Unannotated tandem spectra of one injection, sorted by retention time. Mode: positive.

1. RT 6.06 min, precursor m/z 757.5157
99.080  5, 108.085  6, 175.127  6, 186.124  6, 192.183  3, 193.127  2, 224.184  3, 235.163  4, 244.164  4, 291.221  5, 337.105  2, 383.934  3, 409.765  3, 445.225  4, 447.289  3, 617.537  4, 736.604  4, 754.497  4, 755.036  5, 755.457  5, 755.554  12, 757.516  100

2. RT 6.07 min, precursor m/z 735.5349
87.042  14, 99.077  17, 101.096  13, 108.083  50, 115.074  20, 116.075  12, 117.088  71, 137.105  28, 157.121  28, 159.138  13, 166.126  25, 175.131  100, 204.154  48, 224.170  12, 233.177  85, 247.832  14, 262.197  46, 291.221  23, 349.256  25, 367.270  16, 425.323  13, 483.362  11

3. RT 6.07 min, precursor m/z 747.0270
81.029  20, 115.073  20, 117.089  24, 157.118  30, 175.133  38, 185.114  18, 186.123  44, 215.147  26, 233.178  28, 244.167  66, 273.187  57, 302.205  24, 389.258  24, 447.291  26, 505.340  22, 563.377  24, 621.427  32, 679.457  19, 743.543  18, 744.841  98, 745.175  57, 745.513  100

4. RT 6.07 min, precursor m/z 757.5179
99.079  2, 105.061  2, 117.087  4, 157.123  2, 175.132  2, 186.124  2, 233.167  3, 291.223  3, 337.105  5, 445.241  5, 507.247  2, 720.526  2, 748.032  2, 753.535  2, 754.027  2, 754.521  6, 754.628  2, 755.045  6, 755.479  3, 755.550  7, 755.597  7, 757.518  100

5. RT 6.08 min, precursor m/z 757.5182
99.078  2, 108.083  3, 117.088  2, 161.117  2, 175.129  3, 185.117  2, 215.143  2, 233.169  2, 273.193  2, 302.203  2, 331.222  1, 337.103  5, 389.252  1, 505.342  3, 621.418  2, 731.535  1, 753.996  1, 754.506  2, 754.569  3, 755.044  6, 755.570  7, 757.518  100

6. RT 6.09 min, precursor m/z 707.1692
101.060  5, 159.134  5, 209.038  5, 221.138  5, 225.063  6, 233.172  5, 297.088  6, 357.070  12, 359.025  5, 360.047  5, 365.137  100, 366.144  30, 371.105  6, 373.102  9, 418.342  5, 421.358  6, 423.359  13, 429.099  12, 430.096  5, 431.080  6, 703.487  11, 707.168  76

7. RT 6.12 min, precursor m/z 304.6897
102.060  18, 122.065  17, 139.986  63, 155.970  15, 171.977  57, 173.971  19, 175.114  17, 181.984  14, 187.116  15, 204.782  16, 205.122  22, 213.095  20, 222.150  18, 223.121  15, 234.894  13, 235.106  16, 287.217  13, 291.682  13, 293.179  100, 294.685  16, 295.199  20, 303.163  21

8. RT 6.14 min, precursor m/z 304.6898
83.083  25, 139.986  83, 148.969  35, 150.960  24, 162.096  26, 171.980  32, 173.968  67, 174.108  34, 175.147  26, 180.107  22, 180.176  21, 186.040  21, 192.113  26, 209.135  31, 283.175  25, 285.179  29, 291.685  24, 293.184  100, 293.678  23, 294.176  39, 303.105  24, 303.138  78

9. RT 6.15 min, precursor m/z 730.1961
81.028  35, 87.040  29, 99.077  65, 101.094  25, 108.082  100, 115.071  36, 117.088  75, 137.106  46, 159.132  26, 166.127  63, 175.130  97, 186.122  39, 195.145  34, 206.136  24, 215.148  44, 233.172  56, 244.163  22, 291.216  46, 447.292  35, 456.320  43, 727.514  26, 727.563  46

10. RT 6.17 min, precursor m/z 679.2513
81.023  3, 117.086  2, 193.123  2, 203.142  2, 229.146  2, 233.124  2, 261.107  3, 283.261  2, 337.106  39, 338.115  5, 341.310  2, 365.137  100, 366.142  19, 367.139  2, 389.247  3, 438.282  2, 496.331  3, 676.384  2, 676.466  2, 676.677  2, 677.119  3, 677.494  9

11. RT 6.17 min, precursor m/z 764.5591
99.077  29, 108.082  34, 117.087  100, 118.092  18, 137.102  24, 166.125  48, 167.127  20, 175.130  54, 176.128  17, 224.170  17, 231.157  20, 233.177  81, 244.165  17, 262.194  18, 291.198  23, 291.216  23, 337.104  43, 367.269  16, 423.364  21, 541.407  18, 761.507  20, 762.545  21

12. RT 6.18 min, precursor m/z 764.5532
99.077  35, 101.093  15, 108.083  35, 115.075  23, 117.087  58, 137.103  23, 143.098  13, 157.127  12, 166.127  24, 175.132  59, 195.145  37, 204.151  50, 217.177  14, 233.173  100, 289.207  16, 291.217  32, 292.236  13, 310.218  16, 367.265  21, 426.311  13, 488.319  12, 762.573  12

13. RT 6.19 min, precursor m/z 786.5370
166.127  6, 186.120  5, 204.164  5, 244.172  6, 273.183  6, 337.105  15, 365.136  11, 485.312  5, 485.351  7, 505.335  6, 588.540  5, 679.464  6, 756.778  5, 782.556  7, 783.533  12, 783.594  19, 783.871  25, 784.208  14, 784.545  11, 784.590  10, 784.871  6, 786.534  100

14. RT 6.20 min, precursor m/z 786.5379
115.072  3, 243.216  3, 273.204  3, 325.274  3, 365.137  17, 445.270  3, 466.383  3, 590.542  4, 604.545  3, 617.504  3, 782.580  3, 782.798  3, 783.214  4, 783.560  6, 783.651  3, 783.719  3, 783.863  8, 784.048  4, 784.205  5, 784.552  3, 784.587  4, 786.540  100

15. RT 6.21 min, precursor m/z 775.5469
87.039  22, 99.078  48, 117.087  57, 175.134  51, 186.122  76, 215.146  68, 233.173  71, 243.160  25, 244.168  65, 273.189  100, 302.209  75, 331.224  31, 360.255  30, 389.254  54, 447.295  64, 505.340  46, 506.350  29, 563.381  31, 679.441  29, 680.463  30, 737.500  23, 771.556  23

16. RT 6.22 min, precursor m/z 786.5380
117.089  3, 174.121  2, 175.136  3, 186.121  3, 273.189  3, 331.222  3, 337.105  3, 365.138  13, 366.140  4, 423.355  3, 563.387  3, 588.522  3, 604.526  2, 621.453  2, 783.861  5, 784.060  3, 784.225  6, 784.521  8, 784.554  7, 784.719  4, 785.030  5, 786.539  100

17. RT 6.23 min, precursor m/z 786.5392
87.044  2, 117.085  2, 311.724  2, 337.104  4, 365.136  9, 366.140  3, 366.988  2, 411.361  2, 476.840  1, 505.347  1, 550.480  1, 563.375  1, 621.420  2, 782.618  2, 783.538  6, 783.618  5, 783.838  2, 783.879  3, 784.064  5, 784.260  1, 784.556  10, 786.538  100

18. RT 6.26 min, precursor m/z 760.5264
87.040  19, 99.075  15, 108.083  49, 115.075  26, 117.087  98, 133.087  15, 137.106  60, 157.121  31, 166.127  44, 173.119  16, 175.132  90, 176.133  16, 195.148  23, 204.154  28, 233.175  100, 258.162  19, 262.199  24, 291.216  47, 291.717  22, 320.236  15, 337.112  15, 367.273  23

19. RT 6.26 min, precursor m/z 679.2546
81.026  2, 157.104  3, 186.123  2, 273.191  2, 311.878  3, 337.104  34, 338.109  13, 365.136  100, 366.139  24, 368.154  3, 399.241  2, 400.213  2, 409.773  2, 411.366  2, 423.371  2, 438.305  3, 496.326  2, 496.833  2, 505.330  3, 574.906  2, 676.776  2, 677.477  2

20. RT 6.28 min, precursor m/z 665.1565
87.040  12, 99.076  15, 108.079  13, 115.072  19, 117.087  86, 118.090  10, 137.105  18, 157.116  14, 166.126  27, 175.086  10, 175.132  100, 233.176  49, 291.213  13, 292.221  10, 334.975  10, 483.358  14, 495.253  10, 496.276  10, 551.334  12, 607.385  11, 662.464  17, 663.475  37

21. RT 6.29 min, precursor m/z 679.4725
117.090  3, 244.161  3, 323.897  2, 334.218  2, 337.103  35, 338.107  9, 339.120  3, 365.137  100, 365.195  2, 366.143  27, 367.135  2, 389.255  2, 409.792  2, 447.298  2, 467.307  3, 487.830  3, 525.344  3, 603.907  2, 644.407  2, 677.511  3, 677.573  3, 679.477  2

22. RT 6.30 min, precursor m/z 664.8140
99.075  37, 101.094  33, 108.083  46, 109.087  20, 115.073  38, 117.089  100, 118.092  23, 137.104  52, 157.120  30, 159.137  23, 166.126  59, 175.130  89, 176.136  20, 195.149  32, 233.175  78, 234.186  19, 291.216  25, 367.269  22, 425.311  27, 495.266  41, 551.329  45, 607.399  34

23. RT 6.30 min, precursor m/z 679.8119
126.064  2, 206.137  3, 246.150  2, 255.153  2, 305.867  3, 337.104  45, 338.111  6, 340.091  2, 342.219  5, 365.136  100, 366.143  42, 367.143  7, 380.251  3, 389.247  3, 409.329  3, 438.289  2, 447.068  2, 467.304  3, 496.327  4, 525.837  2, 545.361  2, 605.427  2

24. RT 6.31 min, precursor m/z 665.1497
81.067  14, 87.044  16, 99.078  23, 101.096  17, 108.083  36, 115.074  69, 117.087  100, 137.104  33, 157.122  20, 166.126  23, 173.116  14, 175.133  96, 233.178  61, 291.221  26, 367.270  18, 439.202  17, 483.358  24, 495.263  22, 551.328  61, 607.399  43, 608.400  19, 663.457  80

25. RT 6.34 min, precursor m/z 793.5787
108.081  28, 115.074  33, 117.088  44, 133.080  11, 137.103  32, 157.119  21, 166.127  21, 173.118  23, 175.133  100, 195.152  18, 204.163  10, 215.165  15, 231.148  10, 232.179  10, 233.172  44, 234.180  9, 262.196  29, 291.216  28, 320.740  12, 338.110  12, 349.250  13, 367.269  14

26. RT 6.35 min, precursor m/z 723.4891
87.039  8, 108.083  7, 115.071  7, 117.088  20, 137.104  10, 157.120  9, 175.134  18, 233.177  15, 291.220  7, 326.299  6, 439.205  9, 495.266  25, 496.269  9, 551.332  28, 552.328  13, 607.391  53, 608.399  16, 663.455  100, 664.455  52, 665.470  13, 685.434  17, 721.602  6

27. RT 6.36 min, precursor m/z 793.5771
97.058  8, 99.078  17, 101.094  20, 108.083  35, 115.072  13, 117.088  45, 137.104  25, 159.137  11, 166.127  36, 173.110  8, 175.133  59, 204.152  26, 233.176  100, 262.198  29, 291.220  50, 309.229  7, 320.243  20, 349.266  21, 367.268  13, 483.355  10, 599.424  8, 791.565  9

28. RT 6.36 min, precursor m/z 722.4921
108.083  11, 115.063  2, 117.089  14, 166.128  4, 167.131  2, 175.132  15, 233.179  6, 383.138  4, 439.200  6, 483.357  2, 495.268  13, 496.275  3, 551.328  30, 552.336  14, 607.391  34, 608.389  19, 609.385  3, 663.454  100, 664.458  47, 665.463  10, 685.438  14, 686.441  5

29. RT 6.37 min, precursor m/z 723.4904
99.076  4, 117.088  4, 137.102  2, 175.130  5, 233.174  4, 383.142  4, 384.154  2, 439.205  8, 440.209  3, 495.265  20, 496.270  6, 551.329  25, 552.332  13, 607.318  3, 607.391  36, 608.395  17, 609.402  4, 663.454  100, 664.457  40, 665.462  11, 685.436  21, 686.439  7

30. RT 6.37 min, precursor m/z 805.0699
99.077  40, 115.073  60, 117.088  100, 157.102  49, 175.132  67, 186.123  65, 215.149  61, 233.173  38, 244.167  33, 272.178  38, 273.185  46, 302.207  40, 331.217  36, 389.252  34, 447.305  49, 505.334  57, 561.363  32, 563.378  47, 621.419  62, 679.467  46, 737.512  33, 801.036  38

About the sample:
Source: Homo sapiens
Instrument: maXis
Study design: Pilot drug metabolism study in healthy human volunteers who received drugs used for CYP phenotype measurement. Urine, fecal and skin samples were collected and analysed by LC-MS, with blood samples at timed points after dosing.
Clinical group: healthy
Material: skin
Title: DrugMetabolism
Repository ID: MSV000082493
